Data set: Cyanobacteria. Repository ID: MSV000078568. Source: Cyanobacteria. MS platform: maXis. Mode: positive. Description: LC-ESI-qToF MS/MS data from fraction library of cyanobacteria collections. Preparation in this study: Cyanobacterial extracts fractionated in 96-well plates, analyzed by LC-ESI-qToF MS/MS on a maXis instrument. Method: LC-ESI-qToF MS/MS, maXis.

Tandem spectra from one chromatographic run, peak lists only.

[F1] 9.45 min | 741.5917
strong (>30%): 382.309
medium (5-30%): 383.310 384.313 708.458
weak (<5%): 188.056 237.221 363.196 381.888 399.273 453.284 561.453 607.820 737.479 738.501

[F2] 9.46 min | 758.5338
strong (>30%): 382.306 399.252 400.256
medium (5-30%): 171.002 226.953 234.787 329.120 380.315 383.313 398.285 401.254 686.435 713.393 755.492

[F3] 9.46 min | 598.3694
strong (>30%): 170.020 177.112 188.106 189.019 210.116 235.132 240.139 325.174 336.761 391.241 461.781 587.434 595.934 596.616

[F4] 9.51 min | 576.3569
strong (>30%): 115.040 177.112 265.173 325.042 349.183 463.730 470.431 565.369 565.405 573.333 573.380 573.867 573.902 574.411

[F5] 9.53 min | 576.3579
strong (>30%): 215.128 226.948 250.110 254.149 282.938 295.133 307.068 382.837 404.255 439.262 573.369 573.911 574.401 574.494

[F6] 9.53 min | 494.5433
strong (>30%): 105.068 153.061 243.099 260.894 288.915 356.909 360.183 382.299 387.979 429.377 459.798 492.290 492.397 492.449

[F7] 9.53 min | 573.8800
strong (>30%): 166.090 223.076 233.897 430.921 436.300 461.291 485.884 505.295 517.673 525.314 557.966 565.895 570.361 571.363

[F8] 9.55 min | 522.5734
strong (>30%): 105.070 252.875 270.314 483.305 502.368 503.370 520.377
medium (5-30%): 350.245 362.195 484.316 501.838 504.374 520.582 520.652

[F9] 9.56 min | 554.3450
strong (>30%): 126.062 133.087 140.072 158.973 254.136 298.679 342.349 438.227 452.986 486.143 519.790 551.665 551.894 552.370

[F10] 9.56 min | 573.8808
strong (>30%): 114.032 158.968 358.270 421.253 435.292 435.793 436.292 508.247 563.886 565.397 566.375 570.339 570.871 571.358

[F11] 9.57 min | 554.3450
strong (>30%): 141.162 188.098 239.128 281.184 288.931 309.220 533.262 535.393 543.378 545.420 551.379 551.630 551.900 552.398

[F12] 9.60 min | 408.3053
strong (>30%): 215.186 224.109 243.205 273.145 276.064 368.304 405.333 406.181 406.325

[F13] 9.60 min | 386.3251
strong (>30%): 105.070 146.117 159.120 175.112 184.890 218.154 219.217 246.063 250.167 267.992 329.152 329.318 367.326 384.284

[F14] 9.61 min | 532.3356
strong (>30%): 149.105 177.107 226.945 243.199 326.698 366.747 369.195 372.224 399.251 511.394 517.391 529.377 530.382 530.421

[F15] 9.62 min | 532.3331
strong (>30%): 133.086 173.085 226.953 242.935 265.168 395.236 419.356 469.356 493.311 516.374 516.433 521.366 521.867 530.376

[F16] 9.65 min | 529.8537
strong (>30%): 135.055 187.095 189.035 226.951 257.805 293.160 329.257 376.227 438.074 455.265 475.317 522.385 527.376 529.846

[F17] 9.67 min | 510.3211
strong (>30%): 508.580
medium (5-30%): 133.083 175.102 226.955 297.093 336.769 395.247 413.339 421.990 499.362 499.750 499.858 508.083 508.375

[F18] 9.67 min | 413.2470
strong (>30%): 107.077 139.891 211.976 221.089 227.180 301.147 303.151 305.286 313.267 348.421 352.661 410.265 410.464 411.048

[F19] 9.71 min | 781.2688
strong (>30%): 135.080 251.145 252.140 413.268 549.224 763.293 779.519
medium (5-30%): 183.079 184.082 367.354 462.245 544.230 764.298 765.389

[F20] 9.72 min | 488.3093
strong (>30%): 188.106 210.113 258.137 333.227 372.779 412.986 413.262 455.899 477.328 477.850 486.311
medium (5-30%): 166.085 409.277 485.332

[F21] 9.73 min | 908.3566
strong (>30%): 146.121 522.595 523.601
medium (5-30%): 158.968 226.954 324.213 326.903 327.249 410.442 414.821 464.171 518.288 524.606 906.647

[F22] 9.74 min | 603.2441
strong (>30%): 105.070 183.122 246.191 247.166 254.889 256.095 267.166 311.167 459.948 525.223 544.233 599.346 600.399 601.267

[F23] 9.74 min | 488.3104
strong (>30%): 351.199 413.263 414.267 461.704 485.341
medium (5-30%): 292.237 347.221 358.274 378.210 414.399 421.295 439.332 468.430 477.333

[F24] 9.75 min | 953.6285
strong (>30%): 155.201 226.946 251.090 356.904 377.161 414.253 531.275 565.259 576.391 603.268 619.237 679.480 727.297 909.634

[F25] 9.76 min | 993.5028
strong (>30%): 603.271 604.273
medium (5-30%): 413.267 605.279
weak (<5%): 158.968 252.208 414.251 414.276 415.277 604.576 605.369 607.290

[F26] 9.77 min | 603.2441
strong (>30%): 108.060 135.077 159.965 188.051 229.118 243.136 287.159 307.190 314.958 348.215 349.207 358.214 474.219 526.231

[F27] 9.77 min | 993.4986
strong (>30%): 603.269
medium (5-30%): 411.159 413.271 539.277 604.277 604.346 605.282
weak (<5%): 267.103 401.140 498.188 566.707 702.878 909.638 948.910

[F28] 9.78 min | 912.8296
strong (>30%): 522.596 523.599
medium (5-30%): 524.600 525.608 909.644 910.644
weak (<5%): 67.978 215.142 226.950 292.227 325.159 473.270 523.294 908.504

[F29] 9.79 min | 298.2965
strong (>30%): 116.969 148.040 184.036 184.895 257.162 266.784 275.170 289.172
medium (5-30%): 162.993 256.897 257.242 269.182 279.015 296.156

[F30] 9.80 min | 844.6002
strong (>30%): 413.265 454.363
medium (5-30%): 301.137 353.258 414.270 415.269 455.369 813.479
weak (<5%): 294.729 321.891 456.359 539.300 587.467 588.467

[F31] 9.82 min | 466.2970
strong (>30%): 140.032 143.087 167.996 253.138 256.298 303.019 376.207 420.246 423.262 446.386 449.334 455.294 463.313 463.768

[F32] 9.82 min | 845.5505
strong (>30%): 413.265
medium (5-30%): 414.270 454.366 455.325 455.371 477.288 587.456
weak (<5%): 210.177 226.832 300.008 353.270 415.319 801.097 813.475

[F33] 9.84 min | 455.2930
strong (>30%): 413.269 414.272
weak (<5%): 301.144 415.274 440.782 453.308

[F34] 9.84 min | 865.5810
strong (>30%): 306.901 335.112 387.037 413.264 416.257 473.380 474.294 477.301 478.299 479.344 605.037 722.428 795.383 862.673

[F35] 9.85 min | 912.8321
strong (>30%): 522.597 523.603
medium (5-30%): 413.270 477.313 521.435 523.023 524.604 541.907 643.695 831.750 909.649 910.653
weak (<5%): 350.881 664.374

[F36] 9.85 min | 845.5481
strong (>30%): 413.268 414.273 454.372
medium (5-30%): 226.945 313.270 366.238 415.269 453.342 455.360 456.384 460.324 587.463 588.462 814.510

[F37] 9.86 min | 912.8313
strong (>30%): 522.598 523.603
medium (5-30%): 524.601 909.652
weak (<5%): 131.090 158.963 184.892 374.283 489.890 521.712 524.398 578.141 910.641 911.063

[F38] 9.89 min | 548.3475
strong (>30%): 413.264 530.362 531.367
medium (5-30%): 105.067 192.103 311.273 339.270 341.286 414.266 502.384 532.368 545.381 546.370 546.410

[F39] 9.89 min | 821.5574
strong (>30%): 429.240 430.244
medium (5-30%): 158.965 337.078 359.227 371.155 413.262 430.920 431.244 434.327 565.347 669.425 819.471
weak (<5%): 742.787

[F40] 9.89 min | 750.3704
strong (>30%): 709.379 710.381 711.381
medium (5-30%): 226.952 356.911 413.263 509.314 582.733 659.804 709.886 712.374 713.388 737.195 747.503

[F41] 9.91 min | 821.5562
strong (>30%): 429.238 430.243
medium (5-30%): 107.089 261.177 273.181 413.312 414.283 430.139 431.240 431.323 432.240 432.346 479.216 671.506

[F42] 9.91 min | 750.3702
strong (>30%): 709.378 710.383 711.377 712.378
medium (5-30%): 171.001 360.227 372.233 413.272 477.296 618.389 693.343 694.318 713.395 747.496

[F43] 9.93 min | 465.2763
strong (>30%): 153.093 226.948 236.865 303.163 312.276 329.188 343.127 383.222 400.725 417.882 449.245 455.276 463.308 463.356

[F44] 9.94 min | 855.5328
strong (>30%): 413.267 465.296
medium (5-30%): 414.268 466.299 466.539
weak (<5%): 226.951 415.273 431.269 467.303 467.346 467.543 851.471 853.472 853.598

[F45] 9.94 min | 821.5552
strong (>30%): 429.240 430.244
medium (5-30%): 158.960 184.895 226.951 413.266 414.271 427.193 430.927 431.236 431.336 432.243 433.296 465.304

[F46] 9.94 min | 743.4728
strong (>30%): 112.117 242.281 251.209 293.207 301.209 335.115 336.928 337.860 416.321 442.876 698.452 701.997 739.531 740.513

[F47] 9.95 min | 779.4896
strong (>30%): 777.567
medium (5-30%): 95.088 123.125 228.200 306.224 315.099 386.056 389.348 393.300 413.270 414.274 509.305 643.480 760.835

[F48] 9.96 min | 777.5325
strong (>30%): 95.107 226.947 230.165 325.274 385.178 393.295 413.269 436.288 439.812 481.547 511.284 773.864 774.645 775.885

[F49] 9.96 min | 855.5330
strong (>30%): 413.266 414.270 465.299
medium (5-30%): 171.017 185.991 226.957 262.179 301.138 421.225 461.329 466.300 466.535 467.533 852.440

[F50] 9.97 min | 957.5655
strong (>30%): 226.952 413.268 430.918 457.863 523.600 567.388 570.352 617.446 659.348 701.376 702.390 823.569 953.171 955.603

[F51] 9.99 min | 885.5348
strong (>30%): 413.265 495.301 496.302
medium (5-30%): 414.268 494.565 495.567 497.306
weak (<5%): 226.953 301.142 362.922 493.210 498.308 498.901

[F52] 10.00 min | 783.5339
strong (>30%): 393.298 413.265
medium (5-30%): 315.105 391.283 394.304 395.297 413.209 414.266 497.309 509.259 569.324 625.381 639.412 780.529

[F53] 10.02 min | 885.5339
strong (>30%): 413.268 494.565 495.299 496.303
medium (5-30%): 301.139 414.268 424.728 493.207 495.568 496.571 497.302 498.896 691.425
weak (<5%): 333.227

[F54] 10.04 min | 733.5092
strong (>30%): 155.107 226.946 243.072 255.038 270.861 343.308 346.193 413.270 423.211 468.025 570.296 582.437 606.408 669.442

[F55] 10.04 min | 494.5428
strong (>30%): 188.076 195.070 202.090 240.272 249.041 252.916 262.988 290.077 371.313 413.268 414.217 414.270 429.229 492.391

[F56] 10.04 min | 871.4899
strong (>30%): 413.267 414.270
medium (5-30%): 301.140 415.277 481.255
weak (<5%): 158.965 304.969 317.110 480.555 803.537

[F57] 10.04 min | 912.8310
strong (>30%): 522.597 523.600
medium (5-30%): 524.603 909.653
weak (<5%): 139.028 313.244 313.280 355.184 413.272 467.371 519.373 522.681 524.818 910.640

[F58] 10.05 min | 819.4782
strong (>30%): 413.268 429.241 430.243
medium (5-30%): 414.271 427.281 428.284 430.912 431.242 432.249
weak (<5%): 226.960 294.951 301.142 362.930 415.278

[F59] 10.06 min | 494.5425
strong (>30%): 206.969 224.980 238.944 247.091 270.317 371.336 413.268 414.273 418.066 429.237 492.386
medium (5-30%): 143.041 211.072 348.327

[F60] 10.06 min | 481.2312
strong (>30%): 413.265 414.271
medium (5-30%): 301.144 415.272
weak (<5%): 189.016 199.079 237.138 257.265 325.160 412.881 416.281 425.267 431.268 439.345
